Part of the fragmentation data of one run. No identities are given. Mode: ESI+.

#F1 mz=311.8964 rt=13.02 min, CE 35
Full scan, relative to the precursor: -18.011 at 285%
Large [over 50%]	174.0086; 123.0804; 95.0852; 86.0964; 81.0696; 67.0540; 57.0697
Medium [10 to 50%]	300.1424; 223.2200; 127.9587; 50.0382

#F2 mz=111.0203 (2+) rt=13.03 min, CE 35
Large [over 50%]	116.9617; 100.0110; 88.5030
Medium [10 to 50%]	134.9723; 97.5083; 75.9352; 42.0337
Small [up to 10%]	157.9884; 117.9650; 117.9593; 100.5127; 93.9457; 89.0046; 85.9433; 79.4976; 58.9324

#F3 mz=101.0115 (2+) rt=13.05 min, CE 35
Large [over 50%]	60.0441; 59.9402; 59.0601; 43.0177
Medium [10 to 50%]	178.2860; 72.0805; 59.9300; 58.9324; 55.0540; 44.0493; 42.0336
Small [up to 10%]	151.7658; 141.7169; 112.3549; 106.0200; 96.9771; 70.1369; 66.7463; 58.5598; 56.0492; 52.0501; 51.9021; 50.4869; 46.0763; 45.9259; 43.9207; 43.8565; 42.0652

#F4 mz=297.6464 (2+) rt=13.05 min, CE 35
Large [over 50%]	315.0275; 259.0007; 240.0990; 195.0356; 178.2852; 104.1067; 85.1008; 81.0695
Medium [10 to 50%]	448.6910; 374.9523; 333.0382; 277.0119; 256.0231; 250.0683; 217.9380; 181.2090; 178.2935; 159.5231; 145.3845; 118.8430; 96.8993; 95.0853; 86.0963; 85.0499; 81.3469; 71.0853; 69.0698; 67.0538

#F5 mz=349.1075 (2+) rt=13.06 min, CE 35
Large [over 50%]	328.5937; 227.4894; 218.4840; 199.4761
Medium [10 to 50%]	349.1067; 344.9308; 338.1001; 337.5988; 329.0939; 328.0946; 238.9974; 229.9920; 227.9892; 226.9904; 218.9842; 217.9851; 213.4916; 210.9840; 199.9758; 198.9771
Small [up to 10%]	311.8582; 238.4984; 212.4839; 210.4853; 204.4865; 104.1067; 95.0852; 71.0853

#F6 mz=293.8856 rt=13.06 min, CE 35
Large [over 50%]	207.1617; 124.1673; 104.1283; 79.9129; 58.9260; 52.0385; 47.0272

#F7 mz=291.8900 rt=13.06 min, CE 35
Large [over 50%]	251.5942; 208.5637; 178.2934; 178.2855; 173.0446; 70.2362; 65.9265; 52.6223
Medium [10 to 50%]	261.5130; 182.4139; 173.6533; 119.7167; 78.0872; 77.7620; 66.4413

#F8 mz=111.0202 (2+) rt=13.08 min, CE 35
Large [over 50%]	116.9618; 100.0110; 88.5030
Medium [10 to 50%]	157.9884; 134.9723; 97.5083; 75.9352; 42.0337
Small [up to 10%]	152.9830; 117.9697; 115.9639; 97.0094; 93.9457; 91.0056; 85.9433; 79.4976; 58.9325

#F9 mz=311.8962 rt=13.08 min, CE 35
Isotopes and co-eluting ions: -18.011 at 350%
Large [over 50%]	109.1009; 104.1067; 95.0853; 86.0962; 57.0698
Medium [10 to 50%]	219.0568; 199.8550; 184.0728; 84.9595; 83.0852; 81.0697; 69.0696; 64.8978

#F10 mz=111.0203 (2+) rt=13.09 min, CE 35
Large [over 50%]	116.9618; 88.5030
Medium [10 to 50%]	157.9884; 134.9723; 100.0110; 97.5083; 75.9352; 42.0337
Small [up to 10%]	100.5127; 93.9457; 89.0047; 85.9434; 79.4976; 58.9325

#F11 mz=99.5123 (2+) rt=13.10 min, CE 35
Large [over 50%]	55.0540
Medium [10 to 50%]	178.2943; 178.2844; 72.0805; 58.9324; 44.0494; 43.0177; 42.0337
Small [up to 10%]	146.5214; 145.7389; 140.7547; 107.5376; 85.7584; 82.0646; 70.0648; 64.6124; 61.9041

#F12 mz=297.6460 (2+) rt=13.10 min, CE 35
Large [over 50%]	178.2925; 178.2827
Medium [10 to 50%]	333.0379; 315.0268; 259.0011; 256.7021; 240.0993; 224.6697; 217.9381; 199.6539; 114.4663; 91.5788; 86.0961; 77.9733; 77.7837; 76.0076

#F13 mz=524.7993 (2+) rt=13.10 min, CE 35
Large [over 50%]	524.7990; 184.0732; 104.1068
Medium [10 to 50%]	553.2576; 552.2584; 497.2309; 496.3391; 479.3319; 478.3283; 86.0963
Small [up to 10%]	554.2562; 515.7925; 498.2314; 497.3423; 496.2323; 438.1574; 419.2554; 314.0296; 313.2737; 282.0032; 259.0012; 256.0242; 254.9561; 240.0995; 185.0766; 163.0152; 124.9996; 105.1102

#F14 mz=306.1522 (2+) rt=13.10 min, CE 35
Large [over 50%]	259.8870; 241.8765; 197.8865
Medium [10 to 50%]	282.9028; 264.8926; 260.8847; 242.8743; 207.8821; 179.8760; 169.8915; 149.6152; 149.6050; 117.8754
Small [up to 10%]	283.9016; 265.8899; 223.8659; 220.9030; 198.8842; 196.8888; 184.0733; 178.2865; 149.6350; 149.6254; 149.5953; 135.8860; 104.1066; 97.0644; 84.9595

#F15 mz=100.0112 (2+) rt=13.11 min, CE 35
Large [over 50%]	72.0805; 60.0441; 59.0601; 55.0540; 43.0177
Medium [10 to 50%]	178.2915; 59.9402; 58.9324; 58.0649; 45.9793; 44.0493; 42.0336
Small [up to 10%]	194.7767; 125.9288; 63.9979; 61.0101; 56.4434; 55.9024; 46.6837; 40.9771

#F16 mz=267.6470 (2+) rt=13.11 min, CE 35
Large [over 50%]	245.2290; 178.2877; 75.0258; 73.0465
Medium [10 to 50%]	400.8433; 346.8785; 311.8838; 265.9217; 251.8770; 244.9621; 212.3004; 174.9009; 155.9743; 137.9636; 121.1290; 109.9688; 105.0727; 103.4424; 96.1977; 93.0363; 92.9661; 91.0572; 71.5543; 67.5565; 65.2906; 61.0102

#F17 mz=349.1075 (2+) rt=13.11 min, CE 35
Large [over 50%]	328.5942; 227.4897; 226.9907; 199.4762
Medium [10 to 50%]	349.1073; 344.9309; 338.1003; 337.5993; 329.0948; 328.0949; 238.9975; 238.4988; 229.9923; 227.9895; 218.9845; 218.4843; 217.9849; 213.4919; 210.9841; 199.9760; 198.9770; 178.2919; 71.0852
Small [up to 10%]	276.8715; 104.1067; 95.0852; 86.0961; 81.0695

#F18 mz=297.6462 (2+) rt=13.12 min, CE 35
Large [over 50%]	240.0993; 178.2941; 178.2847
Medium [10 to 50%]	579.3208; 570.9550; 383.2128; 373.8034; 367.7064; 357.6487; 318.3727; 311.8424; 249.1483; 222.1543; 198.3531; 175.3494; 150.1216; 129.6926; 98.0395; 89.0122; 87.4894; 86.0962; 81.2337; 74.6006; 73.8142; 69.5214

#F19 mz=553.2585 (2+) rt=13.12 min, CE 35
Large [over 50%]	553.2578
Medium [10 to 50%]	523.7205; 104.1065; 86.0960
Small [up to 10%]	524.2209; 523.2217; 502.2084; 501.7080; 501.2078; 497.2305; 433.7119; 397.1233; 382.5925; 382.0932; 367.5875; 367.0877; 268.9851; 268.5056; 268.0064; 267.5072; 265.9837; 258.5020; 257.9766; 257.4773; 256.9783; 238.4697; 237.9706; 149.6111

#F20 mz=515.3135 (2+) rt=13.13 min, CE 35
Large [over 50%]	515.3123; 104.1068
Medium [10 to 50%]	478.3281; 86.0963
Small [up to 10%]	926.5160; 534.2856; 526.3279; 486.2773; 485.7757; 479.3317; 478.2602; 449.1969; 313.2734; 240.0994; 184.0732; 180.9572; 105.1101

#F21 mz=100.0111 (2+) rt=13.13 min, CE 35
Large [over 50%]	178.2910; 60.0442; 59.0601; 55.0539; 43.0177
Medium [10 to 50%]	72.0805; 59.9402; 58.9324; 50.7255; 42.0337
Small [up to 10%]	171.5650; 166.6691; 150.7006; 126.2170; 124.3530; 114.7294; 111.8585; 92.1193; 78.1680; 74.7157; 71.0999; 69.4950; 54.7437; 44.0494; 43.7735; 42.5011

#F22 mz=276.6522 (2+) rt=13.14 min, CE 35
Large [over 50%]	178.2930; 178.2831
Medium [10 to 50%]	396.2103; 320.9219; 260.6019; 256.5755; 241.1206; 235.9626; 235.1693; 212.9455; 116.9717; 113.0590; 102.8941; 101.4259; 100.7320; 99.2985; 95.0852; 92.4180; 88.6966; 76.8349; 71.3276; 71.2429

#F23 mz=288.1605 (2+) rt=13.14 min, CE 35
Large [over 50%]	276.6517; 267.6464; 184.0728; 166.5422; 157.5370; 138.5292
Medium [10 to 50%]	288.1600; 277.1534; 268.1482; 258.6411; 169.0449; 150.0373; 149.6095; 148.5316; 131.0011; 129.5239; 112.9906; 104.1066; 86.0961
Small [up to 10%]	313.2044; 297.1651; 240.0988; 210.9674; 180.9570; 158.0387; 149.6199; 147.5344; 124.9994

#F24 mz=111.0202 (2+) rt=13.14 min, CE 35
Large [over 50%]	134.9723; 116.9617; 100.0109; 88.5030
Medium [10 to 50%]	157.9883; 97.5082; 75.9352; 42.0337
Small [up to 10%]	152.9828; 117.9696; 115.9639; 93.9457; 91.0055; 85.9433; 79.4975; 58.9324

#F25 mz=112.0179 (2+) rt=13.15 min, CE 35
Large [over 50%]	116.9617; 100.0110; 88.5030
Medium [10 to 50%]	157.9883; 134.9723; 97.5082; 75.9352; 42.0337
Small [up to 10%]	178.2878; 117.9696; 112.0207; 102.9460; 100.5126; 93.9457; 91.0055; 89.0046; 85.9433; 79.4975; 58.9325

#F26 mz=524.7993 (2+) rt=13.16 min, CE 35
Large [over 50%]	524.7990; 184.0732; 104.1068
Medium [10 to 50%]	553.2574; 552.2587; 497.2307; 496.3389; 478.3282; 86.0963
Small [up to 10%]	554.2565; 516.2939; 515.7932; 498.2316; 497.3423; 496.2321; 479.3317; 419.2549; 314.0294; 313.2736; 282.0157; 282.0029; 259.0011; 258.0033; 254.9561; 240.0994; 185.0767; 124.9996; 105.1102

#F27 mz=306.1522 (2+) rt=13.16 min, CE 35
Large [over 50%]	259.8865; 241.8761; 197.8863; 149.6076
Medium [10 to 50%]	282.9030; 264.8922; 260.8841; 242.8739; 241.9514; 223.9419; 207.8820; 157.5369; 149.6370; 149.6281; 149.6182; 149.5979; 149.5891; 149.5791; 117.8754
Small [up to 10%]	223.8658; 178.2856; 169.8917; 149.6638; 149.6548; 149.6462; 149.5713; 149.5619; 104.1067

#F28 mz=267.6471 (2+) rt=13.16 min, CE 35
Large [over 50%]	178.2916
Medium [10 to 50%]	486.0378; 470.2310; 431.9551; 274.8931; 273.9563; 261.8477; 245.2286; 178.2820; 136.2548; 123.0805; 93.0364; 91.0570; 89.1412; 88.7682; 83.3447; 77.0415; 75.0258; 73.0466; 64.1398; 63.0135; 61.0101; 60.1978

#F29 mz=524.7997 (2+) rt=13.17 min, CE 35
Large [over 50%]	184.0733; 104.1069
Medium [10 to 50%]	554.2569; 553.2582; 498.2315; 497.3430; 497.2306; 496.3392; 479.3322; 478.3287; 185.0767; 105.1103; 86.0964
Small [up to 10%]	556.2545; 555.2591; 516.2945; 499.2338; 498.3461; 480.3351; 316.0258; 313.2736; 284.0124; 283.9990; 259.0013; 256.9514; 240.0994; 124.9997; 87.0998

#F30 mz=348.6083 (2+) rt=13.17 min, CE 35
Large [over 50%]	328.5938; 227.4894; 218.4839; 199.4760
Medium [10 to 50%]	344.9311; 337.5989; 328.0947; 238.9975; 229.9922; 226.9905; 217.9849; 213.4915; 210.9838; 198.9773
Small [up to 10%]	376.8868; 348.6069; 337.0998; 311.8585; 238.4984; 229.4930; 227.9889; 226.4909; 212.4840; 210.4850; 204.4862; 104.1068; 95.0853; 71.0852

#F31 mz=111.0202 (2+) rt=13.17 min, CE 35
Large [over 50%]	116.9616; 88.5029
Medium [10 to 50%]	134.9721; 100.0109; 97.5082; 75.9351; 42.0337
Small [up to 10%]	157.9881; 149.6147; 115.9638; 100.5126; 93.9456; 89.0046; 85.9433; 79.4975; 58.9324

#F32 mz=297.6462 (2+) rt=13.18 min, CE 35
Large [over 50%]	178.2875
Medium [10 to 50%]	585.8426; 521.2489; 502.4084; 472.0745; 404.7443; 371.9565; 365.1874; 336.5370; 277.9591; 270.0281; 251.3387; 240.0993; 191.9695; 160.2709; 120.2455; 99.9781; 98.5790; 86.0962; 67.8089; 66.9497

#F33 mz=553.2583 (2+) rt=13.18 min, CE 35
Large [over 50%]	553.2579
Medium [10 to 50%]	523.7206; 104.1066; 86.0961
Small [up to 10%]	524.2216; 523.2219; 501.7078; 501.2085; 497.2309; 433.7117; 382.5927; 382.0936; 367.5876; 367.0880; 268.5060; 268.0063; 267.5073; 266.4826; 265.9838; 259.0015; 258.5020; 257.4774; 256.9785; 238.4696; 237.9707; 184.0730; 149.6188; 149.6085

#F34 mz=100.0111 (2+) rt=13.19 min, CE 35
Large [over 50%]	178.2903; 72.0805; 55.0540
Medium [10 to 50%]	82.0650; 72.0442; 70.0650; 68.9945; 58.0649; 58.0286; 56.0494; 44.0493; 44.0129; 43.0177; 42.0338
Small [up to 10%]	174.4420; 163.4098; 161.9021; 159.3115; 151.1065; 93.0151; 80.7820; 64.6848; 58.9325; 55.0177; 50.4175; 46.5436; 45.2676; 43.5851

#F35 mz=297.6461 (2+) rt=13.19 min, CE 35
Large [over 50%]	178.2850
Medium [10 to 50%]	428.2011; 304.4793; 259.0017; 240.0992; 231.6020; 189.3656; 104.1066; 101.1386; 86.6059; 79.7754; 78.4278

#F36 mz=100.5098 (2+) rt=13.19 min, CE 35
Large [over 50%]	60.0441; 43.0177
Medium [10 to 50%]	178.2845; 72.0805; 59.0601; 55.0540; 42.0337
Small [up to 10%]	178.2946; 144.1292; 135.4539; 124.6989; 94.0102; 76.7267; 72.0442; 70.0648; 59.9402; 59.0309; 58.0649; 58.0286; 57.0571; 56.0493; 55.4362; 55.0177; 54.3831; 50.4651; 44.0493; 44.0129; 41.0384

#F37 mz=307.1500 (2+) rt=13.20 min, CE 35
Large [over 50%]	307.1511; 275.1345; 260.8843; 242.8740; 149.6221; 149.6118; 149.6018
Medium [10 to 50%]	317.8326; 284.8994; 284.1399; 282.4366; 275.6326; 265.8899; 261.8823; 246.2549; 198.8837; 193.5364; 178.2859; 149.6487; 149.6409; 149.6313; 149.5924; 149.5840; 149.5749; 149.5482; 149.5313; 101.7450; 86.0962

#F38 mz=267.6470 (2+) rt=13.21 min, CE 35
Large [over 50%]	245.2292; 178.2854; 77.0414; 75.0258; 73.0465
Medium [10 to 50%]	509.1675; 294.4571; 278.9463; 276.6522; 223.8150; 218.4912; 191.1063; 178.2936; 172.9771; 169.0856; 154.9661; 142.2054; 129.4099; 123.0802; 115.9406; 110.4184; 109.1009; 109.0645; 105.0726; 93.0363; 91.0570; 62.7137; 61.0102

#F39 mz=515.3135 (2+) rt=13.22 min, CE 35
Large [over 50%]	515.3124; 104.1065
Medium [10 to 50%]	478.3281; 86.0961
Small [up to 10%]	534.2852; 486.2771; 485.7758; 479.3320; 478.2599; 449.1968; 313.2732; 240.0991; 184.0729; 180.9569; 178.2915; 105.1099

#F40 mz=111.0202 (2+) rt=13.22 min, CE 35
Large [over 50%]	134.9723; 116.9617; 100.0109; 88.5029
Medium [10 to 50%]	157.9883; 97.5082; 75.9351; 42.0337
Small [up to 10%]	152.9829; 117.9696; 115.9639; 109.0162; 97.0093; 93.9457; 91.0054; 85.9433; 79.4975; 58.9324

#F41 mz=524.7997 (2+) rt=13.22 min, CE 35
Large [over 50%]	524.7991; 184.0732; 104.1068
Medium [10 to 50%]	553.2575; 552.2585; 497.2311; 496.3391; 478.3284; 86.0963
Small [up to 10%]	554.2563; 515.7926; 506.3587; 498.2311; 497.3423; 496.2326; 479.3318; 314.0296; 313.2735; 282.0158; 282.0031; 259.0014; 258.0034; 254.9563; 240.0993; 185.0766; 178.2916; 124.9996; 105.1102

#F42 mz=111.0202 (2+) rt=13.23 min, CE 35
Large [over 50%]	134.9723; 116.9617; 100.0110; 88.5030
Medium [10 to 50%]	157.9883; 97.5083; 75.9352; 42.0337
Small [up to 10%]	152.9829; 117.9696; 115.9639; 100.5126; 93.9457; 91.0055; 89.0046; 85.9433; 79.4975; 58.9324

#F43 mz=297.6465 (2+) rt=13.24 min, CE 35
Large [over 50%]	425.5163; 393.3082; 338.4194; 258.9988; 240.0986; 228.5405; 206.5430; 192.2466; 184.0732; 179.0509; 178.2867; 155.3895; 127.1290; 118.2253; 112.6235; 95.0852; 76.6220; 66.3543
Medium [10 to 50%]	97.6933; 65.2934

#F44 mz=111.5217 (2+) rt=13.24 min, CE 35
Large [over 50%]	116.9616; 88.5029
Medium [10 to 50%]	134.9721; 100.0108; 97.5082; 75.9351; 42.0337
Small [up to 10%]	157.9881; 115.9638; 111.5188; 100.5126; 93.9456; 89.0046; 85.9432; 79.4974; 58.9324

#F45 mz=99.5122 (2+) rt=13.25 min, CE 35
Large [over 50%]	60.0441
Medium [10 to 50%]	149.6225; 149.6124; 72.0805; 59.0601; 55.0540; 43.0177
Small [up to 10%]	189.2187; 178.2887; 149.6505; 149.6414; 149.6323; 149.6021; 149.5934; 149.5831; 149.5757; 149.5574; 72.0441; 63.9783; 58.9324; 58.0649; 58.0285; 57.0571; 44.0493; 44.0211; 44.0130; 42.0336; 41.0385

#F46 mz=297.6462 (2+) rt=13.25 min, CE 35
Large [over 50%]	178.2902
Medium [10 to 50%]	447.0378; 388.1220; 359.8859; 263.1622; 259.0004; 200.9739; 200.0602; 195.1112; 154.6135; 151.3488; 131.0406; 93.4044; 84.9153; 82.8978; 74.6582; 69.1135; 69.0382; 64.8766

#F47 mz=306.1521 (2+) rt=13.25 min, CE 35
Large [over 50%]	178.2850
Medium [10 to 50%]	429.4462; 389.9252; 241.9266; 241.8759; 197.8860; 178.2948; 128.2990; 113.7363; 113.0594; 86.0962; 66.0900
Small [up to 10%]	99.6681

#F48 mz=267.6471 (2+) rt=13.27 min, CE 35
Large [over 50%]	245.2286; 75.0257; 73.0465
Medium [10 to 50%]	523.1411; 513.3699; 244.9615; 202.8951; 178.2875; 172.9769; 154.9665; 148.1120; 131.9503; 126.9718; 123.0801; 117.9792; 116.9715; 113.9400; 109.1006; 107.0851; 105.0728; 97.1010; 95.0851; 93.0362; 92.9661; 91.0570; 77.0414; 73.0279; 61.0102

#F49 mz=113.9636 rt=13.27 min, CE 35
Large [over 50%]	80.0341; 71.0288
Medium [10 to 50%]	100.0240; 91.0008; 82.0134; 58.9975; 42.0337; 40.9871
Small [up to 10%]	94.0447; 89.0392; 80.9310; 77.0080; 44.0493; 41.0384

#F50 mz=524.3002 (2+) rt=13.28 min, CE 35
Large [over 50%]	184.0733; 104.1069
Medium [10 to 50%]	524.2986; 506.3547; 478.3293; 186.0777; 185.0767; 105.1102; 86.0963
Small [up to 10%]	553.2592; 552.2596; 497.2320; 496.3394; 178.2881; 124.9997; 87.0996

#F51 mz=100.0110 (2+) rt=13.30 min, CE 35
Large [over 50%]	55.0540; 43.0177
Medium [10 to 50%]	82.0648; 82.0283; 72.0804; 72.0440; 58.0649; 58.0285; 57.0445; 55.0177; 44.0493; 44.0129; 42.0336; 41.0383
Small [up to 10%]	178.2924; 178.2850; 143.6424; 114.4388; 81.1320; 70.0648; 69.0332; 65.8210; 60.9469; 57.0697; 49.5888; 49.1779; 48.3819; 44.0210

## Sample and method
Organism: Homo sapiens
Instrument: Thermo Orbitrap Fusion Lumos Tribrid
Sample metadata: material: bone marrow serum; time: day 28 after CAR T infusion; clinical group: leukemia, short-term responder to CD19 CAR T therapy; method: reversed-phase positive; treatment: CD19 CAR T cell therapy; outcome: Short term responders
Data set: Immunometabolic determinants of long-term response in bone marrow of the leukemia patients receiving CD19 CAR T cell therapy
